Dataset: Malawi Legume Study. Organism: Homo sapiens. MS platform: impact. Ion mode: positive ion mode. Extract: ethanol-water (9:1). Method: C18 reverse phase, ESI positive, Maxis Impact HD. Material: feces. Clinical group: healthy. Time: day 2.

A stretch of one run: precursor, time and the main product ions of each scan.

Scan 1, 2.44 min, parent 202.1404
m/z, Int.
110.0601, 5.2
123.0893, 3.9
124.0732, 3.6
124.9910, 2.7
125.0844, 26.2
126.0901, 21.4
132.0829, 3.6
140.0996, 7.5
166.0874, 4.3
178.0613, 5.8
178.1064, 4.3
179.0929, 3.7
180.1052, 5.5
188.1436, 5.2
195.1139, 23.2
196.1206, 3.0
197.1342, 2.9
202.1401, 100.0

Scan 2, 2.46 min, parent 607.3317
m/z, Int.
164.9848, 8.3
173.1292, 38.2
201.1203, 25.1
279.1329, 14.3
284.1689, 12.8
303.0191, 8.5
330.9327, 8.8
331.2009, 10.3
339.2315, 9.8
411.9265, 8.5
476.2379, 27.4
490.3338, 8.5
520.9774, 9.5
531.8812, 8.8
536.1348, 8.8
604.3116, 17.6
605.2531, 9.8
607.3268, 100.0

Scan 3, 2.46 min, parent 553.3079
m/z, Int.
136.0756, 29.0
156.0358, 10.6
174.9473, 8.8
181.0866, 9.1
239.0633, 10.6
277.1312, 9.7
279.0648, 9.1
308.1825, 9.4
385.1221, 10.9
391.2298, 9.7
400.9716, 9.4
425.5205, 10.6
431.2234, 11.5
437.2075, 22.1
454.3564, 9.4
473.0635, 11.2
478.2769, 10.3
553.3047, 100.0

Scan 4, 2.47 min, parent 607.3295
m/z, Int.
173.1313, 32.2
201.1230, 26.0
212.1055, 13.1
215.1363, 9.3
233.1532, 18.4
258.1107, 16.3
270.1406, 16.1
288.1555, 11.4
289.1593, 9.3
375.1865, 11.2
389.2068, 10.4
440.2044, 17.8
458.2259, 23.9
476.2336, 14.2
589.3217, 15.7
604.3177, 11.0
604.3837, 8.9
607.3259, 100.0

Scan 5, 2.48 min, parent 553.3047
m/z, Int.
100.0737, 4.8
136.0621, 5.6
147.0779, 4.1
171.1496, 7.0
177.0511, 6.5
190.9682, 4.6
234.9659, 3.6
269.0638, 3.6
304.0273, 4.0
344.9574, 3.9
395.1167, 3.6
412.8649, 3.6
424.1988, 5.2
437.2014, 11.4
455.6855, 3.9
505.9243, 3.9
551.2356, 4.8
553.3010, 100.0

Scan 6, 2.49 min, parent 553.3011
m/z, Int.
100.0775, 10.0
112.1130, 7.1
129.1365, 4.6
153.9844, 5.1
191.0813, 5.6
197.0098, 4.4
215.1396, 4.8
313.1931, 4.8
325.6667, 4.6
338.1383, 5.1
397.1226, 7.0
437.2074, 10.5
438.2087, 6.6
471.0361, 6.2
517.7392, 4.6
522.1176, 4.6
550.7717, 4.8
553.3002, 100.0

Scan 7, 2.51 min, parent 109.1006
m/z, Int.
86.0051, 6.1
87.0024, 18.9
87.0381, 4.2
96.0089, 6.8
109.0996, 100.0

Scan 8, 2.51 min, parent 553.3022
m/z, Int.
100.0756, 18.6
187.1105, 7.0
225.0550, 7.0
253.2037, 7.7
254.0917, 7.2
267.0661, 8.7
298.0681, 7.7
309.0149, 7.0
326.0178, 7.0
336.1884, 7.2
356.1483, 7.2
373.1699, 9.4
388.2408, 9.4
444.0917, 8.7
498.4538, 8.0
531.8287, 7.2
535.2735, 8.7
553.3066, 100.0

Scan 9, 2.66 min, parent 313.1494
m/z, Int.
86.0942, 10.7
115.9803, 12.4
120.0801, 100.0
131.0703, 11.1
149.0411, 11.4
149.0574, 20.1
167.0113, 11.1
187.0258, 14.8
193.0186, 18.1
207.1896, 11.7
229.0370, 27.5
230.0364, 16.8
231.0268, 10.7
237.0892, 10.7
258.0984, 11.1
284.1475, 12.8
311.1479, 17.1
313.1487, 53.7

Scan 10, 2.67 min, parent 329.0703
m/z, Int.
86.0958, 13.2
113.0608, 7.3
136.0756, 6.5
193.0192, 10.5
211.0283, 9.7
229.0365, 49.8
235.0754, 7.7
241.0420, 8.1
244.0275, 6.7
273.1544, 8.7
276.0096, 6.9
278.0902, 8.9
307.0143, 8.7
311.0644, 22.3
312.0573, 9.1
327.1794, 6.3
327.2163, 8.5
329.0721, 100.0

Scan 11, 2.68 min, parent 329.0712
m/z, Int.
86.0064, 8.5
91.0545, 8.5
110.0558, 8.0
129.1013, 8.0
132.9951, 11.2
136.0753, 11.7
150.0402, 8.2
151.0076, 11.2
187.0328, 17.6
205.1336, 8.8
211.0304, 11.7
213.0286, 8.8
229.0403, 36.2
244.0345, 10.6
303.1152, 8.2
311.0714, 16.5
327.0219, 10.1
329.0719, 100.0

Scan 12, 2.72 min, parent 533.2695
m/z, Int.
107.0459, 9.7
120.0800, 10.3
131.0509, 10.6
177.0537, 10.6
215.1388, 100.0
229.1129, 13.4
250.0710, 10.6
264.0136, 10.6
279.1510, 11.2
286.0850, 10.6
319.1420, 37.8
324.0273, 11.2
379.0402, 13.7
437.2204, 10.0
448.9248, 11.9
482.3260, 10.6
490.0744, 10.3
533.2705, 20.9

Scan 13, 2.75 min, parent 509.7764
m/z, Int.
134.0719, 8.2
136.0802, 7.9
163.0093, 8.4
187.1096, 100.0
188.1075, 8.2
203.1398, 7.9
215.1318, 10.1
251.1097, 8.4
273.9820, 8.9
300.1863, 9.1
321.9833, 9.1
416.0465, 8.4
420.0017, 9.4
448.5482, 8.4
459.6733, 7.9
467.2602, 9.8
473.5364, 9.4
489.2232, 8.6

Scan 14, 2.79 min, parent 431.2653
m/z, Int.
135.0916, 6.7
166.0847, 8.5
175.0930, 8.0
177.1324, 6.7
180.0989, 11.5
189.1357, 10.9
193.0961, 6.9
195.1118, 8.9
207.1131, 7.6
221.1227, 14.5
268.1228, 6.7
291.1767, 21.0
306.1770, 11.5
307.1895, 92.0
308.1931, 11.5
309.2035, 7.8
316.1634, 8.3
431.2662, 100.0

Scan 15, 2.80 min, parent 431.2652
m/z, Int.
112.0745, 3.8
166.0888, 4.8
173.0943, 3.1
180.0994, 3.8
193.0964, 4.9
195.1091, 6.8
207.1139, 4.2
235.0978, 3.1
248.1494, 3.7
261.1868, 3.9
279.0327, 3.0
291.1724, 3.4
306.1824, 4.3
307.1891, 23.1
308.1927, 6.1
368.0978, 3.1
401.4390, 3.8
431.2654, 100.0

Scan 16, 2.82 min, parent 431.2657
m/z, Int.
126.0514, 3.8
159.1001, 4.2
180.1115, 3.9
193.0846, 3.7
221.1304, 5.8
239.1272, 4.4
247.1465, 4.5
248.1488, 8.0
249.1532, 4.5
261.1776, 4.4
262.1938, 4.8
276.0688, 4.6
292.1773, 4.1
302.1405, 4.1
307.1882, 24.4
308.1931, 9.1
428.2164, 3.8
431.2662, 100.0

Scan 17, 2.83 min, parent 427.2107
m/z, Int.
122.0782, 7.1
131.0809, 8.3
131.9743, 7.5
155.0807, 10.3
159.0660, 8.3
266.2598, 7.9
298.2773, 7.3
302.1227, 10.5
302.6891, 8.3
303.1380, 71.3
304.1385, 10.9
340.1975, 10.3
345.2304, 7.9
347.7028, 19.5
357.1175, 7.3
404.0168, 8.6
418.6674, 9.0
427.2082, 100.0

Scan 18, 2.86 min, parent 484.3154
m/z, Int.
75.0713, 4.6
86.0962, 8.7
118.0897, 4.8
130.0708, 4.6
143.1190, 13.5
215.1402, 100.0
216.1396, 7.9
217.1098, 6.5
234.0337, 5.3
243.0615, 4.9
245.0270, 6.3
253.0665, 4.6
270.1858, 6.2
311.9371, 4.6
343.1539, 6.3
345.7149, 4.8
429.0336, 7.2
467.2207, 12.4

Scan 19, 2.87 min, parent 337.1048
m/z, Int.
103.1235, 5.9
118.0003, 4.8
119.0620, 5.2
120.0788, 5.2
124.0751, 9.3
126.0894, 13.0
164.0468, 5.9
184.0847, 5.0
232.0241, 5.0
237.1572, 7.3
252.9561, 5.0
272.1202, 6.2
279.1049, 5.0
282.1107, 5.7
290.9177, 7.7
293.6818, 6.8
321.0734, 5.0
337.1052, 100.0

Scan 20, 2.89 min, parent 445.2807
m/z, Int.
86.0961, 3.3
180.1027, 16.5
181.1053, 6.3
195.1133, 3.8
207.1146, 4.8
221.1297, 8.7
238.1299, 3.5
257.1316, 3.5
303.1709, 33.3
304.1689, 5.6
321.2031, 24.9
322.2053, 3.6
393.2258, 3.2
395.9776, 3.6
401.1824, 5.2
428.9749, 3.2
443.3398, 3.3
445.2804, 100.0

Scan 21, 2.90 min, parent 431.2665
m/z, Int.
86.0987, 27.3
132.0816, 9.2
136.0782, 13.7
159.0919, 11.6
166.0825, 10.4
173.1283, 7.8
180.1006, 14.7
193.9931, 7.3
195.1105, 12.2
221.1275, 11.0
248.1683, 7.1
287.1121, 16.1
307.1918, 40.8
308.2009, 9.0
364.0446, 8.2
412.1985, 10.4
416.0962, 7.1
431.2657, 100.0

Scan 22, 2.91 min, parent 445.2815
m/z, Int.
126.0896, 5.6
166.0857, 5.5
180.1010, 22.2
181.1119, 8.3
193.1118, 4.3
195.1163, 5.1
206.1171, 5.2
221.1311, 11.8
277.2117, 4.9
286.0935, 6.4
303.1701, 5.9
306.0405, 4.6
321.2035, 40.4
322.2081, 10.5
329.0825, 6.8
385.1793, 4.5
443.2292, 5.6
445.2808, 100.0

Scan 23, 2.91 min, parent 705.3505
m/z, Int.
201.0559, 27.3
249.1658, 9.6
250.1517, 28.9
263.0639, 11.9
265.0840, 9.8
291.0677, 16.7
323.0912, 93.4
324.0913, 12.5
378.6786, 13.8
394.1685, 14.3
422.1593, 25.2
439.0768, 9.6
439.1887, 100.0
502.2501, 11.4
615.7758, 10.6
618.2446, 11.1
644.0153, 33.2
705.3572, 71.3

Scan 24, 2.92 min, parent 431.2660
m/z, Int.
109.1031, 4.0
141.1009, 3.7
193.0988, 6.2
195.1117, 8.2
208.1133, 3.6
221.1286, 6.0
227.2853, 3.8
248.1566, 7.3
262.1919, 6.2
287.1137, 7.2
291.0324, 3.3
307.1894, 54.7
308.1962, 7.1
322.0920, 3.8
331.2118, 3.5
393.7106, 4.5
411.1622, 3.6
431.2656, 100.0

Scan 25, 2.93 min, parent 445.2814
m/z, Int.
86.0957, 15.9
101.0688, 7.6
120.0795, 7.8
166.0843, 19.4
180.1009, 47.4
181.1056, 7.6
195.1120, 10.1
207.1129, 15.0
221.1262, 11.5
269.0251, 8.0
276.2095, 9.7
303.1672, 22.9
321.2043, 59.8
322.2104, 17.3
329.0661, 11.1
382.1783, 7.6
443.2242, 12.0
445.2834, 100.0

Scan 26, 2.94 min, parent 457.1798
m/z, Int.
116.9921, 5.7
136.0785, 9.1
164.0720, 16.6
172.0820, 5.4
228.0730, 9.1
271.0842, 10.9
285.0937, 6.2
301.1454, 8.0
311.0574, 8.1
314.0950, 9.9
332.1020, 100.0
333.0693, 6.7
333.1040, 9.9
341.1003, 7.6
385.0641, 6.3
399.0692, 5.7
418.1028, 5.7
455.2408, 10.4

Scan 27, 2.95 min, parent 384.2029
m/z, Int.
120.0795, 6.3
129.1023, 6.9
184.0844, 8.7
191.1197, 5.3
201.1208, 7.7
215.1267, 6.3
217.0957, 5.2
239.1038, 5.8
259.1149, 10.3
260.0979, 6.3
260.1281, 99.4
261.1351, 12.9
306.1199, 7.3
327.0842, 5.2
331.2266, 7.9
348.2307, 4.9
382.1381, 8.2
384.2025, 100.0

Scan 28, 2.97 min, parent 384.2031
m/z, Int.
85.9818, 7.6
136.0599, 4.6
143.0959, 4.9
187.1035, 7.5
205.0902, 6.7
215.1285, 7.3
217.0990, 5.4
218.0728, 4.5
244.1195, 4.9
259.1166, 10.3
260.1275, 100.0
261.1340, 19.0
266.0651, 5.5
313.1732, 4.8
332.2173, 4.9
332.2497, 7.0
352.2104, 4.9
384.2000, 37.5

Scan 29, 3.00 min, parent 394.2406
m/z, Int.
84.0796, 6.2
120.0807, 6.1
121.0872, 6.2
129.1008, 16.5
197.0641, 6.1
198.0954, 7.0
200.0893, 6.8
210.0934, 6.8
212.1078, 27.7
226.1215, 27.1
229.1532, 22.6
271.1197, 100.0
272.1269, 64.8
273.1231, 13.9
280.1612, 7.8
328.6882, 12.2
371.2401, 12.2
394.2408, 25.3

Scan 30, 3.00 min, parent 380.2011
m/z, Int.
124.0734, 17.5
156.9303, 9.2
180.1019, 100.0
181.1076, 13.0
187.1409, 8.7
240.1793, 8.7
243.0929, 9.2
244.0991, 8.7
279.7927, 8.5
284.1046, 9.5
303.1713, 95.8
304.1693, 10.2
305.1256, 9.7
337.1467, 10.0
345.2090, 10.0
361.4476, 9.7
378.2279, 14.0
380.2026, 9.7

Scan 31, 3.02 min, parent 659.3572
m/z, Int.
129.1009, 26.0
159.0787, 11.4
185.0931, 14.5
226.1546, 22.3
228.0907, 13.4
228.2671, 10.9
229.1567, 73.2
246.1074, 37.1
297.2314, 10.9
315.1273, 11.4
333.1382, 11.7
334.1471, 11.2
429.2573, 10.6
511.2677, 19.3
610.3604, 15.4
657.3287, 11.2
657.8140, 13.4
659.3556, 100.0

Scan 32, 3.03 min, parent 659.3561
m/z, Int.
120.0784, 9.0
129.0993, 10.0
147.0767, 11.1
157.0620, 11.9
169.1383, 8.8
171.0817, 9.8
175.0739, 10.9
181.1009, 9.2
226.1566, 21.8
228.0984, 11.4
229.0988, 9.8
229.1559, 27.8
230.1617, 9.8
268.1244, 11.2
286.1429, 8.3
333.1454, 10.7
450.0449, 8.6
659.3543, 100.0

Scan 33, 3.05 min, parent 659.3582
m/z, Int.
120.0811, 13.3
129.1028, 12.5
147.0725, 9.6
157.0605, 20.4
157.0913, 10.6
175.0722, 25.2
210.1614, 8.8
226.1564, 31.7
229.1569, 44.8
231.1632, 9.2
297.1256, 9.2
305.1465, 12.1
325.2205, 12.5
333.1485, 24.2
529.2648, 9.2
536.2458, 9.8
594.3027, 12.9
659.3561, 100.0

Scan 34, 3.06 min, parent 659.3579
m/z, Int.
129.1018, 7.1
157.0592, 6.4
159.0752, 8.4
171.1109, 4.8
185.0952, 3.7
198.0742, 4.1
217.0856, 4.1
226.1625, 9.3
228.1021, 5.9
229.1544, 22.0
272.1620, 4.0
288.1199, 4.2
333.1381, 9.9
465.6901, 4.7
493.8025, 4.2
517.2478, 4.0
592.3455, 4.6
659.3586, 100.0

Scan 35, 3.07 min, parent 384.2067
m/z, Int.
114.1057, 6.9
170.0688, 7.4
171.0899, 8.6
185.0920, 5.8
187.0968, 6.6
199.1165, 5.0
201.1107, 6.3
216.0872, 10.3
217.1003, 11.9
243.0991, 5.3
259.1322, 40.1
260.1281, 100.0
261.1294, 17.7
262.1559, 5.8
270.1948, 5.2
301.9419, 5.0
325.0908, 5.5
384.2035, 56.2

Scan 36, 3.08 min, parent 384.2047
m/z, Int.
98.0220, 4.5
170.0802, 4.4
180.0984, 6.6
182.0862, 7.8
186.1030, 9.4
187.0982, 6.3
200.1192, 6.9
201.1147, 23.3
216.0923, 5.1
258.1259, 5.6
259.1336, 49.6
260.1279, 100.0
261.1332, 23.6
262.0477, 5.1
262.1364, 7.4
374.6932, 5.8
382.2338, 4.7
384.2069, 63.6

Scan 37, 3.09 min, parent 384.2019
m/z, Int.
183.0890, 6.3
184.0853, 8.3
187.0998, 5.8
199.1137, 5.7
213.1103, 5.7
214.1332, 5.7
215.1339, 4.7
217.0952, 6.7
242.0866, 7.4
257.0838, 5.2
259.1355, 55.2
260.0909, 5.2
260.1286, 100.0
261.1299, 19.5
303.1205, 5.8
360.2475, 6.0
382.2320, 5.8
384.2037, 75.0

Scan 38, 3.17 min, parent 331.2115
m/z, Int.
86.0925, 9.2
121.1017, 10.3
124.0617, 10.3
149.0613, 14.8
170.0863, 8.4
210.1203, 16.2
222.0397, 9.8
225.1006, 8.1
227.1166, 8.1
271.9603, 9.5
294.2132, 10.6
311.6917, 11.2
311.8929, 8.4
320.1382, 8.1
324.7818, 8.7
326.1405, 8.7
329.1768, 8.1
331.2083, 100.0

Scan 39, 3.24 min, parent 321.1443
m/z, Int.
124.0731, 16.7
148.0765, 79.4
166.0885, 93.2
190.0848, 24.6
194.0834, 90.4
214.1239, 16.7
230.1176, 13.8
237.9921, 13.8
258.1164, 46.0
259.1388, 13.6
273.1605, 15.5
291.1721, 35.0
301.1521, 64.1
302.1602, 19.8
304.1158, 100.0
305.1229, 18.4
319.1670, 34.7
321.1404, 51.1

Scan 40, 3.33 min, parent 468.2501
m/z, Int.
110.0721, 3.5
150.0532, 2.5
156.0790, 2.2
179.0959, 3.5
211.1227, 8.7
212.1300, 2.8
225.1395, 2.9
237.1509, 2.2
271.1431, 11.3
272.1535, 2.7
285.1588, 17.8
286.1529, 4.0
343.1682, 10.7
344.1744, 53.9
345.1773, 17.1
411.1124, 2.4
466.2289, 4.1
468.2503, 100.0

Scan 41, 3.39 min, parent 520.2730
m/z, Int.
155.1059, 9.1
167.0916, 8.3
215.1418, 10.6
219.0837, 8.0
263.1410, 7.8
274.9473, 8.3
277.1674, 9.6
296.0993, 8.3
316.0939, 11.9
319.1188, 8.0
335.1646, 11.9
348.9261, 9.6
380.9505, 8.3
381.1476, 7.8
441.0457, 8.8
448.4217, 11.1
480.8514, 9.8
520.2744, 100.0

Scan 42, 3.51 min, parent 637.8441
m/z, Int.
101.0689, 22.6
120.0811, 19.6
185.1639, 23.4
229.1538, 100.0
230.1611, 13.7
267.1168, 11.6
305.1573, 15.3
333.1519, 24.7
355.1374, 11.8
358.1718, 14.2
481.2285, 11.3
487.4391, 13.2
517.3102, 15.1
545.3119, 39.0
583.2991, 22.3
634.3035, 25.5
635.3356, 11.3
637.8409, 21.8

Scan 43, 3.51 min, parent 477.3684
m/z, Int.
95.0886, 7.7
119.0889, 5.5
171.1501, 8.5
180.1049, 7.3
335.2345, 5.8
353.2485, 6.8
385.2306, 5.5
406.3177, 6.7
413.2944, 5.8
418.2714, 5.8
441.3429, 6.8
442.3279, 9.6
447.0531, 9.1
459.2955, 7.7
459.3621, 32.1
460.3505, 21.0
467.6746, 7.2
477.3698, 100.0

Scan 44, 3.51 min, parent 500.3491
m/z, Int.
112.0873, 4.7
140.0681, 8.2
159.1149, 4.5
194.1348, 4.7
242.9621, 4.7
331.1365, 4.3
339.0881, 5.8
378.1290, 4.5
420.6666, 5.0
444.6672, 4.0
464.2876, 4.1
464.3377, 6.2
470.1976, 4.1
470.2809, 4.1
471.2206, 4.1
482.3355, 13.9
484.3529, 7.3
500.3474, 100.0

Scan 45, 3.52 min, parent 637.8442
m/z, Int.
101.0707, 11.5
158.0923, 6.7
209.0894, 6.1
213.1630, 11.5
226.1199, 10.9
229.1556, 100.0
230.1559, 17.2
316.1324, 9.7
333.1610, 9.8
335.0612, 6.8
341.2207, 7.2
446.2397, 8.4
452.2263, 6.2
480.2131, 7.5
545.3107, 8.7
546.3120, 8.1
583.3109, 34.0
584.3063, 8.0

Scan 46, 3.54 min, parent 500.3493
m/z, Int.
166.0808, 11.0
173.0791, 6.7
183.1158, 7.5
192.0360, 6.2
196.1482, 6.9
199.0524, 6.9
301.1546, 10.8
314.9200, 7.5
351.0648, 6.5
379.3896, 8.6
385.0926, 7.7
426.0063, 9.5
463.0656, 7.5
465.3226, 6.5
482.3562, 15.5
483.3464, 6.5
498.2353, 6.5
500.3463, 100.0

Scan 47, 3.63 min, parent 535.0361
m/z, Int.
183.9512, 14.5
188.0751, 47.6
200.9564, 12.3
201.9637, 24.5
232.9998, 7.7
278.9890, 9.0
293.9339, 7.5
293.9621, 13.7
301.9801, 17.5
302.9877, 100.0
303.9908, 23.1
311.9719, 7.5
319.9937, 10.9
347.9661, 6.8
348.9755, 56.4
349.9752, 8.1
533.0392, 8.8
535.0366, 98.0

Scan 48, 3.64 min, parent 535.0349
m/z, Int.
183.9500, 13.6
188.0751, 33.1
191.9740, 5.2
201.9602, 12.9
260.9789, 5.7
278.9842, 9.1
293.9579, 14.5
294.9583, 5.7
301.9828, 13.2
302.9873, 54.6
303.9972, 7.9
319.9886, 11.4
348.9782, 28.3
349.9822, 11.6
366.9881, 9.1
532.3782, 5.8
533.0424, 12.6
535.0362, 100.0

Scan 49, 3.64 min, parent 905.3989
m/z, Int.
217.1257, 3.9
267.0805, 4.7
299.0309, 4.0
438.6737, 3.8
451.1858, 5.4
473.0641, 4.1
477.1206, 3.8
490.2084, 4.8
517.7464, 3.8
521.4687, 3.8
588.5734, 3.6
611.2352, 5.2
612.4698, 4.0
652.4450, 4.7
697.3079, 3.9
719.0622, 4.1
871.2917, 5.4
905.3994, 100.0

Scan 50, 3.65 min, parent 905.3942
m/z, Int.
136.0752, 6.2
161.0386, 3.5
201.0567, 3.4
201.1243, 3.4
221.1385, 3.3
244.1363, 3.9
421.4809, 3.4
579.2210, 4.7
613.2672, 3.4
641.1219, 3.7
688.8296, 4.2
689.7226, 3.5
756.0516, 3.7
825.7698, 3.5
850.8779, 3.8
898.2181, 3.8
903.1642, 3.9
905.3946, 100.0

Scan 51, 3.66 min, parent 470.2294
m/z, Int.
110.0697, 14.7
131.0947, 10.0
169.1016, 11.1
180.1033, 12.0
194.1204, 10.9
201.1168, 10.3
213.0996, 10.0
225.1455, 16.1
257.1260, 13.8
285.1528, 12.0
344.1874, 18.5
345.1445, 100.0
346.1554, 20.8
422.3130, 12.9
424.3218, 11.7
468.2691, 26.4
468.3056, 45.8
470.2251, 25.2

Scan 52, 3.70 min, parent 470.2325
m/z, Int.
151.1085, 6.7
182.1061, 9.3
251.1684, 7.3
267.1111, 7.1
269.1912, 8.0
271.1476, 7.1
286.1688, 6.7
299.1431, 7.3
344.1705, 9.3
345.1045, 7.8
345.1461, 100.0
346.1508, 12.0
375.0636, 6.9
414.1950, 6.7
467.2388, 7.3
468.2182, 7.6
468.2484, 7.6
468.3103, 19.8

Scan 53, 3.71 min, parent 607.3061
m/z, Int.
124.0743, 23.5
150.8982, 11.6
211.1517, 13.5
299.1365, 15.4
301.1518, 31.8
315.1332, 19.9
317.1484, 100.0
318.1498, 26.0
325.1470, 11.6
358.1595, 17.4
467.2303, 12.5
480.0657, 11.9
483.2318, 16.1
507.1953, 12.9
591.3198, 14.8
602.2113, 11.3
605.3097, 15.1
605.3658, 14.8

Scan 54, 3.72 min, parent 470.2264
m/z, Int.
124.0769, 8.5
131.0832, 8.3
197.0500, 9.8
225.0989, 10.2
225.9610, 11.0
270.1402, 10.2
285.1524, 10.2
299.1440, 10.7
344.1700, 28.3
345.0739, 10.2
345.1440, 100.0
345.1808, 12.7
346.1448, 16.3
355.2640, 10.5
408.6764, 8.5
449.3029, 9.0
468.2423, 9.8
468.3123, 44.9

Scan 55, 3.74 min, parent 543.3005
m/z, Int.
110.0693, 18.8
156.0754, 100.0
297.1590, 32.2
298.1655, 23.3
337.2531, 28.4
346.1807, 14.7
350.0427, 13.4
394.0436, 14.4
395.2008, 14.0
406.2192, 17.1
419.2180, 23.3
421.2303, 20.9
464.3267, 14.0
475.2475, 18.5
479.2358, 13.7
492.3251, 44.9
510.3407, 54.8
528.3443, 48.6

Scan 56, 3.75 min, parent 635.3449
m/z, Int.
269.1273, 13.8
283.1424, 11.6
343.1656, 14.3
357.1460, 16.3
358.1493, 20.6
359.1525, 16.3
387.1906, 100.0
388.1968, 21.1
389.1961, 20.6
406.2110, 11.1
464.2173, 15.8
465.2300, 16.6
466.2435, 19.8
510.2567, 16.1
511.2715, 28.4
589.3132, 20.3
633.3379, 17.3
635.3439, 29.4

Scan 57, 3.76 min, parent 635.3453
m/z, Int.
283.1432, 11.4
296.1496, 11.4
299.1419, 15.8
358.1439, 14.4
360.1652, 11.1
387.1867, 51.8
388.1935, 18.6
406.2095, 10.7
465.2228, 33.2
466.2296, 14.1
510.2604, 21.8
511.2771, 25.5
512.2696, 16.2
513.2658, 15.1
562.2132, 14.8
589.2988, 35.3
590.3034, 13.9
635.3437, 100.0

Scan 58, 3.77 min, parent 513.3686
m/z, Int.
126.0257, 6.4
135.0450, 7.0
140.0683, 5.4
148.1162, 6.7
180.0874, 7.3
226.0694, 6.4
241.1238, 5.7
337.2473, 9.1
338.2610, 5.6
361.1090, 5.6
379.2804, 5.9
389.1781, 6.7
400.9194, 5.9
412.2643, 5.7
431.2760, 6.4
462.2732, 36.9
480.2781, 5.9
513.3713, 100.0

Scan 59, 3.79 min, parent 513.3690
m/z, Int.
126.0947, 6.9
154.0794, 9.8
161.1306, 10.0
209.1370, 6.9
251.1796, 6.9
300.1353, 6.3
329.1667, 6.5
337.0891, 6.9
340.9779, 6.9
352.2377, 7.1
373.1123, 10.2
386.2787, 6.7
415.0737, 13.8
461.0590, 6.9
462.2684, 54.0
480.2655, 7.3
511.2850, 7.1
513.3696, 100.0

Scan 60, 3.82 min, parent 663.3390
m/z, Int.
155.0646, 12.6
164.0677, 14.6
173.0525, 13.9
210.1032, 10.7
211.1171, 11.3
343.1695, 56.3
398.2042, 14.2
415.1841, 100.0
416.1894, 56.6
417.1836, 11.3
504.1885, 12.0
520.2274, 15.2
538.2615, 11.0
551.2841, 14.6
609.1013, 11.3
660.3655, 13.3
661.3222, 31.1
663.3386, 56.9

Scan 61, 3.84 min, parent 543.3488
m/z, Int.
102.0531, 5.4
183.1188, 6.4
201.1657, 8.0
264.2249, 6.0
279.1172, 5.6
279.1355, 9.0
297.1607, 8.6
335.2321, 6.2
410.3447, 11.2
421.2353, 8.7
427.3712, 35.2
428.3621, 18.7
429.3570, 5.7
445.3277, 7.3
445.3798, 100.0
446.3794, 37.3
447.3899, 9.3
463.3860, 16.7

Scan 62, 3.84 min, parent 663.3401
m/z, Int.
164.0741, 6.8
232.0922, 8.8
301.1497, 7.9
343.1707, 32.9
344.1680, 14.0
346.1931, 6.7
378.9879, 7.9
383.0739, 6.8
395.6772, 6.8
415.1203, 11.0
415.1896, 100.0
416.1910, 41.2
417.1908, 9.8
540.2849, 9.1
608.8660, 7.4
649.2554, 7.2
661.3334, 31.9
663.3364, 45.5

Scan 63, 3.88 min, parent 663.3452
m/z, Int.
145.1002, 8.9
158.0963, 12.6
206.9852, 8.6
209.0879, 8.9
304.1835, 9.7
343.1653, 41.9
344.1680, 15.7
371.2529, 12.0
374.2101, 11.0
415.1871, 100.0
416.1922, 44.8
440.5107, 8.9
455.1631, 8.6
466.2022, 9.9
539.2731, 19.9
540.2519, 9.4
661.3109, 24.1
663.3452, 48.7

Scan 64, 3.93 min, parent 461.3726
m/z, Int.
129.0726, 2.0
148.0575, 2.0
155.0873, 1.9
169.0534, 1.9
215.1208, 1.9
215.1798, 2.1
217.1597, 1.9
222.0763, 2.8
279.2048, 2.2
355.2590, 1.9
416.0197, 1.9
424.5193, 2.4
426.3354, 4.0
436.2902, 1.9
444.3492, 19.4
445.3527, 3.1
458.7153, 2.4
461.3740, 100.0

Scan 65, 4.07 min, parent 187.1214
m/z, Int.
118.9428, 4.6
121.0688, 6.2
123.9447, 5.0
140.0614, 5.7
158.0937, 8.2
159.9668, 4.3
163.0036, 7.3
163.1128, 7.5
170.0564, 5.3
177.0160, 3.9
181.0129, 8.4
181.9503, 4.1
187.1210, 100.0

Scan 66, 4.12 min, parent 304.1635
m/z, Int.
124.0780, 14.6
146.0556, 10.0
148.0772, 100.0
166.0850, 16.1
174.9527, 10.9
180.1022, 14.6
182.0822, 13.0
188.0741, 12.4
199.0701, 10.9
202.1183, 13.6
232.0740, 11.5
242.1227, 17.9
245.8911, 12.7
246.1309, 11.8
273.1247, 14.2
273.1563, 37.3
289.0357, 11.8
291.1717, 32.4

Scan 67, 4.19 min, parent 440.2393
m/z, Int.
110.0589, 16.6
117.0410, 13.2
124.0757, 69.1
125.0831, 30.5
177.0541, 31.5
193.9555, 11.2
232.9408, 10.8
302.1563, 17.3
317.6576, 11.2
327.1557, 11.2
355.1211, 13.9
362.9133, 15.6
365.2911, 11.5
367.1537, 10.5
368.6980, 12.5
370.1924, 12.2
431.7365, 24.4
440.2365, 100.0

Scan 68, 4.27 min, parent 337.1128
m/z, Int.
95.0862, 42.8
166.0878, 100.0
183.1115, 25.9
209.1346, 56.2
227.1439, 36.6
234.1293, 24.1
243.9823, 36.6
268.7941, 26.8
276.1029, 22.3
280.0739, 41.9
291.1426, 23.2
291.2151, 23.2
296.0811, 23.2
301.9101, 22.3
304.1160, 26.8
317.2357, 34.8
330.1718, 34.8
335.1527, 28.5

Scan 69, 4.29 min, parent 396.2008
m/z, Int.
152.0717, 5.8
153.9030, 5.3
185.0743, 5.2
199.0838, 7.8
217.1283, 5.2
229.1342, 55.7
230.0730, 5.5
230.1373, 15.0
247.0739, 5.5
253.1378, 8.8
261.1581, 5.9
272.1210, 6.3
288.1414, 8.5
289.1559, 100.0
290.1198, 7.0
290.1603, 21.6
394.1923, 6.5
396.1985, 20.0

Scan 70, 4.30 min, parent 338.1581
m/z, Int.
140.0668, 8.1
166.0859, 100.0
167.0860, 24.9
193.1177, 11.1
194.1185, 9.9
222.1212, 23.7
249.1154, 8.7
278.1081, 9.9
287.0986, 8.4
290.1440, 9.0
296.0839, 11.7
297.2151, 9.6
304.0973, 8.4
315.9003, 9.3
326.1524, 11.1
329.1574, 12.0
331.2104, 8.4
336.1732, 10.5

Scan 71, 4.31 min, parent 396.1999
m/z, Int.
107.0484, 23.1
152.0582, 7.4
166.0862, 4.5
188.1073, 5.6
229.1331, 40.4
230.1353, 4.8
271.1368, 7.1
273.1452, 4.1
274.1297, 8.0
289.1238, 6.9
289.1546, 100.0
290.1583, 31.4
311.2305, 4.7
394.1819, 4.4
396.1974, 20.8

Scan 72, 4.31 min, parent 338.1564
m/z, Int.
90.8961, 18.6
166.0868, 100.0
168.1010, 17.4
171.0002, 18.6
178.0505, 14.5
213.9786, 27.3
222.1128, 45.3
223.0891, 17.4
229.9463, 15.1
233.0646, 14.5
240.0547, 14.5
242.7500, 14.5
272.0819, 19.2
294.0887, 16.3
296.0870, 47.7
321.1449, 20.9
321.2207, 16.3
336.2516, 19.2

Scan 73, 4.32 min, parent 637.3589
m/z, Int.
162.0924, 4.7
180.1032, 20.8
206.0922, 4.2
206.1201, 18.7
222.1131, 89.6
223.1161, 19.9
343.1714, 8.1
344.1683, 7.9
345.1773, 10.0
347.1975, 100.0
348.2003, 19.1
468.2349, 5.5
512.2856, 4.2

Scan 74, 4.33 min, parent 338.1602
m/z, Int.
95.0441, 18.4
110.0668, 23.4
142.9392, 20.6
166.0917, 100.0
187.1516, 19.9
196.9693, 17.7
202.0530, 20.6
222.1156, 26.2
236.0727, 21.3
240.9659, 21.3
261.0303, 24.1
262.1023, 18.4
278.0682, 41.1
296.0835, 25.5
299.1651, 21.3
315.6942, 34.0
328.1750, 21.3
331.2157, 19.1
